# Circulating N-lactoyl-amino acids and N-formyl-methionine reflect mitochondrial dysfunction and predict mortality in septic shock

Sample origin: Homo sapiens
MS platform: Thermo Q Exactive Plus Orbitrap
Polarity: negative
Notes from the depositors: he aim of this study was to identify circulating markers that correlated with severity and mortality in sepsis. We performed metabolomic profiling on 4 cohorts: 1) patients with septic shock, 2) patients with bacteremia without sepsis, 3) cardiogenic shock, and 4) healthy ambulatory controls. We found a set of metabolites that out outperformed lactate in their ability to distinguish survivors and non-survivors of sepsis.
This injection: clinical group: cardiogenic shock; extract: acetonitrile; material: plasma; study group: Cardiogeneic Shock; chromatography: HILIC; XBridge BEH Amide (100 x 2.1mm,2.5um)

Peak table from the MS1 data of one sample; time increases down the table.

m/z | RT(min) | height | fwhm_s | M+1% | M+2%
419.208 | 1.45 | 6.3e5 | 3 | - | -
232.009 | 1.45 | 6.1e5 | 6 | - | -
291.125 | 1.45 | 6.0e5 | 3 | 46 | -
312.823 | 1.45 | 5.6e5 | 8 | - | -
232.059 | 1.45 | 5.4e5 | 5 | - | -
225.060 | 1.45 | 5.2e5 | 5 | 23 | -
183.103 | 1.45 | 5.2e5 | 5 | - | -
583.257 | 1.45 | 5.2e5 | 3 | 40 | -
223.134 | 1.45 | 5.2e5 | 5 | - | -
225.070 | 1.45 | 3.8e5 | 5 | - | -
329.176 | 1.45 | 3.7e5 | 5 | - | -
300.263 | 1.45 | 3.3e5 | 3 | - | -
145.049 | 1.45 | 3.1e5 | 3 | - | -
146.061 | 1.45 | 2.9e5 | 3 | - | -
130.066 | 1.45 | 2.8e5 | 3 | - | -
255.056 | 1.45 | 2.1e5 | 7 | - | -
313.120 | 1.45 | 2.0e5 | 5 | - | -
359.187 | 1.45 | 1.7e5 | 5 | - | -
158.067 | 1.45 | 1.6e5 | 5 | - | -
232.017 | 1.45 | 1.5e5 | 5 | - | -
257.053 | 1.45 | 1.5e5 | 6 | - | -
432.321 | 1.45 | 1.4e5 | 6 | - | -
220.887 | 1.45 | 1.4e5 | 3 | - | -
319.046 | 1.45 | 1.3e5 | 5 | - | -
230.025 | 1.45 | 1.2e5 | 5 | - | -
176.072 | 1.45 | 1.1e5 | 5 | - | -
291.197 | 1.45 | 9.6e4 | 6 | - | -
471.348 | 1.45 | 9.0e4 | 8 | - | -
234.976 | 1.45 | 8.9e4 | 16 | - | -
449.364 | 1.45 | 5.4e4 | 5 | - | -
892.607 | 1.47 | 4.5e5 | 6 | 43 | 26
142.051 | 1.47 | 4.4e5 | 6 | - | -
267.197 | 1.47 | 4.3e5 | 8 | 20 | -
852.613 | 1.47 | 3.5e5 | 6 | 64 | -
149.134 | 1.47 | 3.2e5 | 6 | - | -
890.592 | 1.47 | 2.7e5 | 5 | 46 | -
850.599 | 1.47 | 2.2e5 | 5 | - | -
132.868 | 1.47 | 1.8e5 | 6 | - | -
136.040 | 1.47 | 1.2e5 | 15 | - | -
265.181 | 1.47 | 9.6e4 | 11 | - | -
99.045 | 1.47 | 9.0e4 | 5 | - | -
255.114 | 1.47 | 7.8e4 | 15 | - | -
877.615 | 1.47 | 7.6e4 | 6 | - | -
549.453 | 1.47 | 7.5e4 | 8 | - | -
221.155 | 1.49 | 6.6e5 | 8 | 22 | -
260.023 | 1.49 | 5.7e5 | 8 | 13 | -
309.171 | 1.49 | 3.2e5 | 8 | - | -
573.453 | 1.49 | 3.1e5 | 7 | - | -
243.197 | 1.49 | 2.9e5 | 13 | - | -
851.596 | 1.49 | 2.0e5 | 7 | - | -
847.560 | 1.49 | 1.9e5 | 6 | - | -
378.192 | 1.49 | 1.8e5 | 6 | - | -
577.484 | 1.49 | 1.3e5 | 7 | 50 | -
849.577 | 1.49 | 1.3e5 | 7 | - | -
83.050 | 1.49 | 1.2e5 | 6 | - | -
269.140 | 1.49 | 1.1e5 | 6 | - | -
567.463 | 1.49 | 7.6e4 | 7 | - | -
339.197 | 1.49 | 7.0e4 | 5 | - | -
298.120 | 1.49 | 6.6e4 | 11 | - | -
196.025 | 1.49 | 6.0e4 | 7 | - | -
236.106 | 1.51 | 8.0e5 | 6 | - | -
772.529 | 1.51 | 8.0e5 | 6 | 53 | -
473.349 | 1.51 | 7.3e5 | 6 | 30 | -
241.181 | 1.51 | 6.1e5 | 11 | - | -
219.114 | 1.51 | 5.7e5 | 6 | 11 | -
593.479 | 1.51 | 5.4e5 | 9 | 38 | -
209.118 | 1.51 | 5.2e5 | 11 | 11 | -
473.364 | 1.51 | 5.0e5 | 8 | 31 | -
838.561 | 1.51 | 4.3e5 | 7 | 56 | -
823.561 | 1.51 | 4.0e5 | 7 | - | -
93.035 | 1.51 | 3.5e5 | 8 | - | -
557.246 | 1.51 | 3.2e5 | 6 | 39 | -
331.192 | 1.51 | 2.5e5 | 5 | - | -
200.039 | 1.51 | 2.4e5 | 7 | - | -
573.241 | 1.51 | 2.4e5 | 6 | - | -
826.598 | 1.51 | 2.3e5 | 7 | - | -
825.580 | 1.51 | 2.3e5 | 9 | - | -
173.072 | 1.51 | 2.2e5 | 11 | - | -
220.147 | 1.51 | 2.1e5 | 5 | - | -
383.176 | 1.51 | 2.1e5 | 7 | - | -
447.350 | 1.51 | 1.8e5 | 8 | - | -
404.208 | 1.51 | 1.6e5 | 6 | - | -
489.359 | 1.51 | 1.2e5 | 11 | - | -
162.020 | 1.51 | 1.2e5 | 7 | - | -
312.255 | 1.51 | 8.1e4 | 5 | - | -
163.113 | 1.51 | 7.7e4 | 6 | - | -
547.437 | 1.51 | 6.9e4 | 8 | - | -
139.007 | 1.51 | 4.6e4 | 5 | - | -
239.165 | 1.53 | 6.0e5 | 7 | 17 | -
790.538 | 1.53 | 5.7e5 | 5 | 53 | 20
191.108 | 1.53 | 4.8e5 | 12 | 15 | -
595.495 | 1.53 | 4.3e5 | 9 | 50 | -
788.523 | 1.53 | 3.1e5 | 5 | 56 | -
135.056 | 1.53 | 2.9e5 | 11 | - | -
814.561 | 1.53 | 2.9e5 | 6 | 44 | -
517.390 | 1.53 | 2.4e5 | 9 | 28 | -
591.463 | 1.53 | 2.4e5 | 7 | - | -
191.002 | 1.53 | 1.9e5 | 7 | - | -
519.406 | 1.53 | 1.9e5 | 8 | - | -
736.530 | 1.53 | 1.8e5 | 5 | - | -
